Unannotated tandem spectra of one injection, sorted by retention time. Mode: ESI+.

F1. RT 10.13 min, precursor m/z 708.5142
[607.391,100] | [551.327,100] | [495.263,89] | [663.454,70] | [608.395,47] | [552.330,42] | [664.459,37] | [496.266,29] | [439.198,16] | [609.396,9] | [665.463,7] | [553.332,6] | [497.269,5] | [708.510,4]

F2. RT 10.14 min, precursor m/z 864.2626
[355.060,100] | [237.062,52] | [356.061,36] | [371.092,33] | [299.049,31] | [359.020,28] | [429.083,24] | [357.058,19] | [223.045,15] | [281.038,14] | [284.997,13] | [445.115,12] | [860.619,12] | [372.092,12]

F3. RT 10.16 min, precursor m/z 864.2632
[355.060,100] | [237.062,60] | [359.020,34] | [356.061,34] | [299.049,33] | [371.092,33] | [429.082,25] | [357.059,19] | [284.996,15] | [223.045,15] | [238.064,12] | [430.084,11] | [341.007,11] | [281.038,10]

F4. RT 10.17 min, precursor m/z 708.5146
[551.328,100] | [607.391,91] | [495.264,82] | [663.452,53] | [552.330,30] | [496.268,28] | [664.458,27] | [608.393,27] | [439.195,21] | [706.516,17] | [707.008,12] | [609.395,8] | [665.464,7] | [553.337,6]

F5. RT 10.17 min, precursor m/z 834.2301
[831.097,100] | [355.061,78] | [830.595,74] | [831.600,67] | [356.061,37] | [299.050,30] | [223.047,26] | [371.093,23] | [525.348,21] | [359.019,21] | [832.099,17] | [357.066,16] | [525.850,16] | [467.301,15]

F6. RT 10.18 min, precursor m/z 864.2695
[355.061,100] | [237.062,54] | [299.049,35] | [359.020,35] | [356.061,33] | [371.093,32] | [429.082,22] | [357.058,20] | [284.996,16] | [341.008,13] | [238.063,12] | [360.020,11] | [860.619,11] | [281.038,10]

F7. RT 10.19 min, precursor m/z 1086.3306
[355.061,100] | [237.062,53] | [371.093,47] | [429.082,40] | [359.019,37] | [356.061,34] | [299.048,28] | [445.116,18] | [357.058,17] | [430.082,16] | [372.094,14] | [239.077,13] | [341.006,13] | [281.039,12]

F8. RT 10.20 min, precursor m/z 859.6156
[859.617,100] | [355.060,43] | [371.093,18] | [237.063,18] | [429.084,14] | [841.924,13] | [299.050,11] | [841.581,9] | [359.020,8] | [445.114,7] | [281.034,5] | [356.061,5] | [341.009,4] | [415.028,4]

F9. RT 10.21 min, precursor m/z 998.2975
[355.061,100] | [371.093,53] | [429.082,37] | [359.020,36] | [299.050,32] | [356.062,30] | [357.059,21] | [445.116,19] | [372.093,17] | [223.045,17] | [430.084,16] | [284.997,14] | [341.008,11] | [373.084,11]

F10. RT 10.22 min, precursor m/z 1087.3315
[355.061,100] | [237.062,59] | [371.093,42] | [429.083,34] | [299.050,34] | [356.061,33] | [359.021,33] | [357.060,23] | [445.115,20] | [372.094,16] | [430.085,13] | [238.064,13] | [281.038,11] | [223.047,11]

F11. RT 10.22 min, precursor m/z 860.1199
[860.118,100] | [355.060,9] | [841.920,5] | [841.577,5] | [842.248,5] | [858.606,4] | [299.049,4] | [237.064,4] | [359.021,3] | [371.092,3] | [857.208,3] | [842.613,3] | [429.086,3] | [773.572,2]

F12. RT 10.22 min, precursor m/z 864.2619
[860.622,100] | [861.118,75] | [355.061,49] | [861.622,34] | [860.116,31] | [237.063,25] | [356.062,21] | [841.920,21] | [359.019,20] | [371.094,19] | [299.048,19] | [841.591,18] | [842.585,15] | [860.933,14]

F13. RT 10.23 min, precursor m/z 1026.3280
[541.117,100] | [542.119,58] | [1023.227,52] | [543.118,42] | [1024.223,36] | [355.062,34] | [615.139,33] | [507.091,31] | [467.100,29] | [616.138,26] | [299.049,21] | [1022.228,20] | [581.110,19] | [508.095,16]

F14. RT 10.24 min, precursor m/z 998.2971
[355.061,100] | [371.093,48] | [429.083,35] | [359.020,35] | [299.049,33] | [356.062,33] | [357.059,19] | [372.093,19] | [445.115,18] | [223.046,15] | [430.082,15] | [284.996,14] | [281.037,11] | [360.020,11]

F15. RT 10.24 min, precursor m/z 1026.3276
[541.119,100] | [542.123,47] | [355.061,34] | [543.115,29] | [615.140,29] | [467.096,26] | [507.094,26] | [1023.231,22] | [1024.224,21] | [299.050,19] | [239.079,15] | [359.023,13] | [469.096,12] | [581.113,10]

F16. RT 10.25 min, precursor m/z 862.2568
[860.118,100] | [859.616,98] | [860.622,61] | [841.916,10] | [842.254,9] | [355.060,8] | [859.125,6] | [356.062,5] | [237.063,5] | [858.618,4] | [841.578,4] | [842.587,4] | [371.088,3] | [299.049,2]

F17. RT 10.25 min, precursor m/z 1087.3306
[355.061,100] | [237.063,58] | [371.093,42] | [299.049,33] | [356.062,32] | [429.082,31] | [359.020,28] | [372.095,18] | [430.084,17] | [357.058,17] | [445.114,16] | [373.088,13] | [284.994,12] | [239.076,12]

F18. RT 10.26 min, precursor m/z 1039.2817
[355.061,100] | [299.050,65] | [239.078,52] | [359.019,43] | [356.062,36] | [429.083,34] | [221.066,29] | [415.029,24] | [225.026,23] | [281.038,20] | [149.019,20] | [357.058,19] | [167.033,17] | [300.051,16]

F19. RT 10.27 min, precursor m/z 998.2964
[355.061,100] | [371.093,50] | [429.083,36] | [299.050,34] | [356.061,34] | [359.020,32] | [357.059,19] | [445.114,19] | [372.094,17] | [223.046,16] | [430.083,15] | [284.997,13] | [360.021,12] | [373.087,10]

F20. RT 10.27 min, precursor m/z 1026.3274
[541.119,100] | [542.118,50] | [543.117,36] | [467.095,32] | [355.061,31] | [507.091,27] | [299.048,27] | [615.139,27] | [239.077,20] | [1023.225,18] | [429.083,17] | [1024.224,17] | [359.021,17] | [617.135,16]

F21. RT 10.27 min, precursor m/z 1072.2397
[541.118,100] | [1003.252,91] | [1004.252,69] | [1005.253,68] | [542.119,51] | [507.090,42] | [1006.254,39] | [615.139,33] | [543.118,30] | [1007.252,21] | [467.097,20] | [616.140,16] | [508.091,16] | [581.111,13]

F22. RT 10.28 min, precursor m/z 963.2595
[299.049,100] | [355.060,80] | [359.019,68] | [239.078,64] | [429.085,50] | [281.037,39] | [356.062,34] | [415.030,34] | [225.024,32] | [149.020,31] | [167.032,29] | [221.066,26] | [300.051,24] | [430.083,23]

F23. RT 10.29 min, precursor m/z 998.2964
[355.060,100] | [371.092,47] | [429.083,36] | [359.019,33] | [356.061,32] | [299.050,31] | [357.059,20] | [445.114,17] | [372.094,16] | [223.046,15] | [430.084,14] | [284.996,14] | [373.088,12] | [360.020,11]

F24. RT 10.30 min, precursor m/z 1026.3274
[541.118,100] | [542.120,43] | [543.119,35] | [507.089,34] | [355.059,32] | [299.049,27] | [615.138,26] | [467.097,26] | [239.078,23] | [1023.230,19] | [429.083,18] | [430.082,16] | [225.026,14] | [359.020,14]

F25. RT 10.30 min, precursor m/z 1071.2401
[541.119,100] | [1003.253,82] | [1004.253,73] | [1005.250,65] | [542.120,44] | [507.091,39] | [1006.253,37] | [543.120,35] | [615.140,30] | [467.098,23] | [508.091,21] | [616.139,16] | [1007.251,16] | [581.113,15]

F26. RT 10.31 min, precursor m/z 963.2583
[299.049,100] | [359.020,73] | [355.059,72] | [239.077,56] | [429.084,50] | [961.440,47] | [960.439,45] | [281.037,44] | [225.024,34] | [300.051,31] | [415.029,30] | [149.019,25] | [959.444,24] | [284.996,24]

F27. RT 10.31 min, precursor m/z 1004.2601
[355.061,100] | [357.059,82] | [356.060,66] | [371.092,46] | [299.049,40] | [373.088,39] | [359.019,36] | [431.083,35] | [430.084,31] | [1004.253,31] | [361.016,29] | [429.082,28] | [372.093,27] | [358.059,25]

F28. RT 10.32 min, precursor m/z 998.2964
[355.061,100] | [371.092,41] | [359.020,37] | [299.049,32] | [356.062,30] | [429.081,29] | [372.094,16] | [430.084,15] | [357.062,15] | [445.116,14] | [223.046,14] | [284.997,12] | [281.037,12] | [341.008,12]

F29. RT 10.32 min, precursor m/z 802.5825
[802.582,100] | [142.912,4] | [773.561,4] | [323.283,3] | [774.061,2] | [324.286,2] | [175.112,1] | [701.636,1] | [800.573,1] | [734.532,1] | [778.550,1] | [355.066,1] | [679.476,1] | [774.557,1]

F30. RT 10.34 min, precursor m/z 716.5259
[716.526,100] | [647.563,2] | [658.619,2] | [326.304,2] | [325.300,2] | [657.622,1] | [648.563,1] | [713.643,1] | [117.062,1] | [186.097,1] | [175.109,1] | [157.078,1] | [575.392,1] | [571.572,1]

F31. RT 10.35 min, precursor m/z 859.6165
[859.617,100] | [841.927,3] | [841.588,2] | [842.252,2] | [842.586,2] | [375.271,2] | [321.270,1] | [857.617,1] | [346.251,1] | [858.100,1] | [404.295,1] | [215.124,1] | [857.209,1] | [157.079,1]

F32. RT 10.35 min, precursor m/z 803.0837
[803.084,100] | [801.577,9] | [142.912,3] | [773.559,3] | [323.284,3] | [774.067,2] | [801.069,1] | [768.067,1] | [117.059,1] | [774.564,1] | [239.076,1] | [324.287,1] | [777.867,1] | [175.111,1]

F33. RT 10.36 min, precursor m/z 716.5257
[716.525,100] | [325.296,3] | [658.620,2] | [657.622,2] | [713.628,1] | [647.554,1] | [117.060,1] | [186.102,1] | [713.508,1] | [574.880,1] | [679.470,1] | [682.230,1] | [604.115,1]

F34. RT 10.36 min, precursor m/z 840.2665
[467.303,100] | [496.329,96] | [525.350,79] | [175.110,76] | [496.819,71] | [447.288,67] | [409.258,67] | [773.565,66] | [583.394,64] | [612.914,62] | [554.368,62] | [803.082,62] | [186.105,61] | [438.286,60]

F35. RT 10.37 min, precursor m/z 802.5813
[802.581,100] | [323.284,4] | [773.560,2] | [142.913,1] | [661.953,1] | [117.061,1] | [175.110,1] | [774.057,1] | [233.156,1] | [265.237,1] | [324.290,1]

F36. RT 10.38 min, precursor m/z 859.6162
[859.615,100] | [841.908,3] | [841.578,3] | [842.252,2] | [321.269,2] | [117.061,2] | [375.271,1] | [842.592,1] | [389.240,1] | [857.615,1] | [563.382,1] | [856.603,1] | [856.198,1] | [505.328,1]

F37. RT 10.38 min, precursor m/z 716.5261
[716.524,100] | [325.298,4] | [657.621,3] | [647.558,2] | [574.384,2] | [326.300,2] | [658.619,1] | [117.059,1] | [175.110,1] | [648.573,1] | [572.589,1] | [157.079,1] | [571.576,1] | [131.083,1]

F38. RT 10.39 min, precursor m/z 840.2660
[438.279,100] | [467.305,90] | [496.327,75] | [583.391,56] | [583.891,51] | [525.848,50] | [525.344,46] | [774.057,44] | [803.086,44] | [670.462,43] | [554.374,43] | [351.214,43] | [380.741,42] | [389.246,41]

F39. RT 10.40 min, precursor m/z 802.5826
[802.582,100] | [323.283,3] | [773.560,1] | [142.913,1] | [80.997,1] | [661.448,1] | [774.063,1] | [801.081,1] | [447.283,1] | [800.572,1] | [186.100,1] | [685.648,1] | [324.290,1]

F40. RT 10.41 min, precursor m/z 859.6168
[859.616,100] | [321.269,3] | [841.580,3] | [841.911,3] | [842.255,2] | [857.592,2] | [186.102,1] | [117.062,1] | [857.659,1] | [842.581,1] | [99.050,1] | [175.108,1] | [157.096,1] | [291.202,1]

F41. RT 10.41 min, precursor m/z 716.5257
[716.525,100] | [657.618,5] | [325.301,4] | [647.564,2] | [574.880,1] | [186.103,1] | [574.380,1] | [648.551,1] | [713.621,1] | [487.320,1] | [571.578,1]

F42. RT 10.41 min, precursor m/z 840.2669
[496.330,100] | [438.279,96] | [554.873,83] | [467.301,64] | [409.258,63] | [525.351,62] | [554.368,62] | [496.827,60] | [773.565,57] | [803.092,56] | [525.853,51] | [737.505,51] | [438.780,47] | [583.900,47]

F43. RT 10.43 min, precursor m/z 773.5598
[773.560,100] | [323.281,2] | [389.247,1] | [447.290,1] | [632.427,1] | [429.277,1] | [711.546,1] | [186.100,1] | [769.585,1]

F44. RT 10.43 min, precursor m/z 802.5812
[802.581,100] | [323.282,3] | [142.913,2] | [661.446,1] | [117.063,1] | [773.552,1] | [186.099,1] | [233.157,1] | [774.054,1] | [801.060,1] | [621.423,1]

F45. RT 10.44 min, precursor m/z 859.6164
[859.616,100] | [841.919,3] | [842.248,2] | [321.269,2] | [841.580,2] | [505.331,1] | [186.101,1] | [447.291,1] | [117.061,1] | [857.149,1] | [313.189,1] | [215.126,1] | [375.277,1] | [773.573,1]

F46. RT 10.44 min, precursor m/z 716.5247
[716.524,100] | [647.560,3] | [657.617,3] | [325.298,2] | [648.552,2] | [571.566,1] | [658.626,1] | [186.101,1] | [233.155,1] | [175.114,1] | [649.569,1] | [117.063,1] | [429.071,1] | [714.484,1]

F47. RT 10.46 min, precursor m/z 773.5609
[773.560,100] | [323.285,2] | [175.111,1] | [632.428,1] | [324.292,1] | [355.065,1] | [117.059,1] | [505.339,1] | [771.581,1] | [389.247,1] | [447.288,1] | [291.206,1]

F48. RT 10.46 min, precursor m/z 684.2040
[359.019,100] | [429.083,59] | [355.060,56] | [239.078,44] | [341.007,40] | [225.025,36] | [430.082,29] | [360.019,29] | [299.049,27] | [361.016,21] | [221.065,21] | [284.996,20] | [167.031,20] | [356.060,19]

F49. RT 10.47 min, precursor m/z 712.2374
[325.300,100] | [574.890,58] | [574.385,52] | [710.173,52] | [709.824,36] | [709.166,30] | [647.553,29] | [648.568,26] | [708.517,26] | [389.237,18] | [233.157,18] | [487.319,18] | [551.352,18]

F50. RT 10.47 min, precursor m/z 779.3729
[779.373,100] | [777.873,17] | [777.539,14] | [775.568,10] | [776.069,5] | [776.567,2] | [299.048,2] | [775.070,2] | [297.269,2] | [647.546,1] | [223.043,1] | [716.523,1] | [487.321,1] | [545.866,1]

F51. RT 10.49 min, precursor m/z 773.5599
[773.560,100] | [323.282,1] | [355.063,1] | [186.104,1] | [632.415,1] | [371.090,1] | [244.147,1] | [487.323,1] | [389.256,1] | [447.285,1]

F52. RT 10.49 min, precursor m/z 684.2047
[359.019,100] | [429.083,70] | [355.061,66] | [239.078,46] | [225.025,37] | [341.007,32] | [430.084,32] | [360.020,31] | [299.049,27] | [221.067,23] | [284.997,21] | [356.061,21] | [149.020,20] | [167.032,20]

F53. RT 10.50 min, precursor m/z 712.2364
[574.388,100] | [325.301,91] | [647.557,86] | [709.138,47] | [710.501,42] | [710.167,40] | [117.059,38] | [648.576,35] | [709.511,34] | [709.022,29] | [545.366,26] | [551.320,25] | [574.886,24] | [611.384,24]

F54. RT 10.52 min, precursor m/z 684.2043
[359.019,100] | [429.082,69] | [355.061,63] | [239.078,41] | [360.019,33] | [341.008,33] | [225.025,31] | [430.083,31] | [299.049,26] | [221.066,22] | [356.061,21] | [149.020,19] | [284.997,18] | [431.082,18]

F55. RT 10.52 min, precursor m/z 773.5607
[773.560,100] | [323.284,3] | [157.077,1] | [117.062,1] | [389.243,1] | [447.287,1] | [186.103,1] | [770.876,1] | [233.160,1] | [324.287,1] | [647.563,1] | [545.362,1] | [737.500,1] | [175.107,1]

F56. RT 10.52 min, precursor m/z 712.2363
[325.299,100] | [647.557,92] | [574.383,63] | [648.571,39] | [710.167,36] | [574.888,23] | [709.164,22] | [709.130,22] | [326.300,19] | [710.086,15] | [551.330,14] | [371.228,14] | [708.518,13] | [710.630,13]

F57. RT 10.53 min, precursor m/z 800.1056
[797.220,100] | [797.550,98] | [796.885,92] | [323.283,68] | [797.889,41] | [798.218,27] | [175.110,18] | [798.561,18] | [117.061,15] | [157.079,12] | [505.333,12] | [324.288,10] | [447.288,10] | [157.098,9]

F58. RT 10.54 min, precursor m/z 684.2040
[359.019,100] | [429.081,56] | [355.060,53] | [239.078,42] | [341.007,37] | [225.025,36] | [360.019,33] | [299.049,27] | [221.066,26] | [284.996,23] | [430.083,23] | [356.061,22] | [361.017,20] | [149.019,20]

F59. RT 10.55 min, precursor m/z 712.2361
[647.560,100] | [325.297,61] | [574.385,47] | [648.562,31] | [709.166,28] | [326.306,17] | [355.057,17] | [389.244,14] | [175.114,14] | [710.590,12] | [551.331,12] | [710.202,11] | [571.567,11] | [709.021,11]

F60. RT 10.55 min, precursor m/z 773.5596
[773.560,100] | [323.278,2] | [632.432,1] | [186.102,1] | [215.125,1] | [175.110,1] | [233.158,1] | [142.914,1] | [101.042,1] | [355.061,1] | [505.329,1] | [771.873,1] | [206.121,1] | [324.287,1]

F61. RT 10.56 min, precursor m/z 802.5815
[802.581,100] | [323.283,3] | [117.062,1] | [324.283,1] | [175.110,1] | [142.913,1] | [186.103,1] | [389.244,1] | [661.452,1]

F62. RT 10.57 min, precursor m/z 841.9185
[841.918,100] | [467.303,3] | [554.369,2] | [496.321,2] | [839.703,2] | [583.393,2] | [409.260,2] | [438.282,2] | [525.345,2] | [380.237,2] | [795.544,2] | [525.845,1] | [389.246,1] | [186.102,1]

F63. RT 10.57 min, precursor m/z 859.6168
[859.616,100] | [841.912,2] | [321.267,1] | [841.580,1] | [117.062,1] | [842.259,1] | [175.110,1] | [857.594,1] | [186.103,1] | [563.370,1] | [447.284,1] | [858.103,1] | [857.639,1] | [679.462,1]

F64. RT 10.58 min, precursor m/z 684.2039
[359.019,100] | [355.061,55] | [429.082,51] | [239.078,50] | [341.006,37] | [221.067,33] | [299.049,31] | [360.020,29] | [225.024,27] | [430.083,22] | [167.032,19] | [284.993,19] | [356.060,15] | [149.020,15]

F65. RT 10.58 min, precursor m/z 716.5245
[716.526,100] | [647.557,7] | [325.298,3] | [648.561,3] | [574.392,1] | [326.302,1] | [649.566,1] | [233.160,1] | [713.555,1]

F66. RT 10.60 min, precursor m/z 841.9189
[841.918,100] | [496.325,3] | [467.301,3] | [839.705,2] | [409.262,2] | [438.284,2] | [525.352,2] | [612.418,2] | [380.241,2] | [554.371,2] | [215.126,1] | [467.804,1] | [175.111,1] | [583.398,1]

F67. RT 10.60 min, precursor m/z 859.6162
[859.617,100] | [841.918,2] | [842.258,2] | [857.621,1] | [858.107,1] | [175.111,1] | [186.103,1] | [841.578,1] | [215.127,1] | [321.266,1] | [233.160,1] | [117.062,1] | [157.098,1] | [244.150,1]

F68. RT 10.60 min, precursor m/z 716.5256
[716.524,100] | [647.555,4] | [325.296,3] | [648.563,2] | [649.560,1] | [574.380,1] | [326.299,1] | [117.064,1] | [215.123,1] | [714.512,1] | [571.579,1] | [447.284,1] | [175.111,1] | [487.312,1]

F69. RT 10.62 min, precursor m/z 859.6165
[859.616,100] | [117.062,2] | [186.102,2] | [841.919,2] | [841.591,2] | [321.268,1] | [842.256,1] | [175.112,1] | [389.241,1] | [496.327,1] | [737.502,1] | [322.273,1] | [331.201,1] | [621.421,1]

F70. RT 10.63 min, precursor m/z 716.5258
[716.525,100] | [325.298,4] | [647.558,4] | [326.301,2] | [574.389,1] | [648.560,1] | [574.883,1] | [575.385,1] | [661.450,1] | [601.555,1] | [175.113,1] | [186.102,1] | [233.162,1]

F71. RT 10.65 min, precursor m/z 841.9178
[841.918,100] | [839.694,3] | [438.281,3] | [496.321,2] | [409.262,2] | [525.349,2] | [467.804,2] | [467.301,2] | [583.389,1] | [389.244,1] | [737.503,1] | [525.847,1] | [612.402,1] | [175.110,1]

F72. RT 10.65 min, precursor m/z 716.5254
[716.524,100] | [325.302,2] | [647.563,2] | [326.301,1] | [571.579,1] | [117.061,1] | [574.894,1] | [714.665,1] | [545.361,1] | [235.141,1]

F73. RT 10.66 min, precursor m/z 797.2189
[797.217,100] | [323.283,48] | [117.061,16] | [324.286,15] | [186.104,13] | [793.573,12] | [447.289,11] | [175.110,10] | [157.099,10] | [429.276,9] | [795.558,9] | [157.079,8] | [505.327,8] | [389.239,7]

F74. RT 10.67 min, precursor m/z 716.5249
[716.524,100] | [325.299,4] | [574.388,1] | [175.108,1] | [186.104,1] | [574.901,1] | [326.300,1] | [505.331,1] | [237.063,1] | [647.558,1] | [571.575,1] | [389.241,1]

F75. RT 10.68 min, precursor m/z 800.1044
[797.219,100] | [797.553,86] | [796.886,69] | [797.885,41] | [323.283,26] | [798.223,14] | [798.554,10] | [186.103,9] | [175.111,9] | [324.287,8] | [117.061,7] | [389.248,7] | [661.454,5] | [505.331,5]

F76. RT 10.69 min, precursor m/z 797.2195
[797.219,100] | [323.283,31] | [117.062,11] | [175.109,11] | [793.566,10] | [157.079,10] | [795.558,9] | [794.077,7] | [794.578,7] | [429.277,7] | [447.286,6] | [487.318,5] | [381.330,5] | [505.329,5]

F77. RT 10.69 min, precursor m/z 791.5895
[789.573,100] | [790.073,90] | [323.285,29] | [324.286,11] | [175.110,10] | [429.278,9] | [389.249,9] | [157.097,8] | [487.321,8] | [233.158,7] | [714.513,7] | [458.294,6] | [381.333,6] | [117.063,6]

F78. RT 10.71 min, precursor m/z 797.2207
[797.221,100] | [323.284,28] | [117.062,11] | [175.111,11] | [794.083,10] | [447.287,8] | [793.577,8] | [186.103,7] | [324.288,7] | [487.321,7] | [157.079,7] | [794.573,7] | [795.565,6] | [505.328,6]

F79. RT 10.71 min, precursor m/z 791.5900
[790.075,100] | [789.575,89] | [323.283,34] | [117.062,12] | [487.321,11] | [545.360,10] | [175.108,9] | [429.275,9] | [447.292,9] | [505.330,7] | [371.229,7] | [389.245,6] | [324.289,5] | [381.331,5]

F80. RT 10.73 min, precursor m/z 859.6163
[859.617,100] | [186.102,2] | [321.268,1] | [842.259,1] | [117.062,1] | [175.110,1] | [841.573,1] | [447.284,1] | [841.922,1] | [438.282,1] | [99.048,1] | [467.298,1] | [496.330,1] | [583.395,1]

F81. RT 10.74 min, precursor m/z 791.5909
[790.075,100] | [789.574,99] | [323.283,33] | [117.061,20] | [324.286,12] | [545.366,10] | [487.320,10] | [175.109,8] | [458.298,7] | [447.289,7] | [371.230,7] | [381.328,7] | [429.274,7] | [157.099,7]

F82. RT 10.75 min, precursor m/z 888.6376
[888.638,100] | [355.062,21] | [429.084,13] | [359.019,10] | [299.051,9] | [239.079,5] | [221.069,5] | [167.032,4] | [357.058,4] | [281.038,4] | [886.615,4] | [430.085,4] | [356.063,4] | [149.017,4]

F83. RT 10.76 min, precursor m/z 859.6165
[859.616,100] | [841.920,2] | [117.061,2] | [157.079,1] | [841.584,1] | [175.110,1] | [321.267,1] | [233.159,1] | [389.241,1] | [447.290,1] | [641.432,1] | [857.123,1] | [409.258,1] | [857.600,1]

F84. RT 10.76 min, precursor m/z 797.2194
[797.220,100] | [323.284,31] | [117.062,10] | [793.571,10] | [186.103,7] | [175.109,7] | [447.285,7] | [233.160,6] | [157.079,6] | [371.232,5] | [324.288,5] | [794.075,5] | [545.365,5] | [794.574,4]

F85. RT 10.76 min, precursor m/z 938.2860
[355.060,100] | [237.062,64] | [371.092,47] | [429.083,41] | [359.019,40] | [299.048,37] | [356.060,36] | [357.059,20] | [445.113,18] | [372.091,15] | [430.081,15] | [284.997,13] | [281.038,13] | [360.021,12]

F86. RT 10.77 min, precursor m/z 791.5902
[789.574,100] | [790.075,94] | [323.282,29] | [487.319,13] | [429.280,12] | [324.284,11] | [117.063,11] | [175.109,10] | [447.291,10] | [101.065,7] | [157.097,7] | [603.409,6] | [545.357,6] | [389.242,6]

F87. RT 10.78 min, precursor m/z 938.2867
[355.060,100] | [237.063,67] | [371.092,43] | [429.082,40] | [359.019,40] | [356.061,34] | [299.049,34] | [357.059,17] | [284.997,17] | [372.093,16] | [430.084,15] | [445.115,14] | [341.009,12] | [223.045,12]

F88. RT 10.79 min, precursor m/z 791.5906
[789.574,100] | [790.074,94] | [323.284,39] | [175.112,15] | [233.157,12] | [429.276,12] | [545.361,11] | [117.062,11] | [447.285,10] | [186.102,9] | [487.323,9] | [157.098,7] | [99.049,7] | [603.407,6]

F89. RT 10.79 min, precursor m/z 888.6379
[888.637,100] | [355.060,33] | [429.083,28] | [359.018,17] | [299.048,17] | [239.077,14] | [356.059,11] | [430.084,10] | [221.068,7] | [341.007,7] | [431.079,6] | [357.058,6] | [225.026,5] | [149.019,5]

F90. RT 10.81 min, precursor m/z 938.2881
[355.061,100] | [237.062,59] | [371.093,40] | [429.084,39] | [356.061,37] | [359.020,37] | [299.049,34] | [357.059,18] | [430.084,16] | [238.063,15] | [372.094,15] | [445.113,14] | [223.046,12] | [360.019,12]

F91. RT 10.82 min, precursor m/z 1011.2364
[943.245,100] | [944.247,83] | [945.246,66] | [541.118,50] | [447.087,46] | [946.248,44] | [542.119,20] | [521.111,19] | [947.245,17] | [373.063,17] | [448.086,16] | [543.119,16] | [449.084,15] | [615.136,13]

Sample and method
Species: Rivulariaceae (cyanobacteria)
Instrument: maXis
Method: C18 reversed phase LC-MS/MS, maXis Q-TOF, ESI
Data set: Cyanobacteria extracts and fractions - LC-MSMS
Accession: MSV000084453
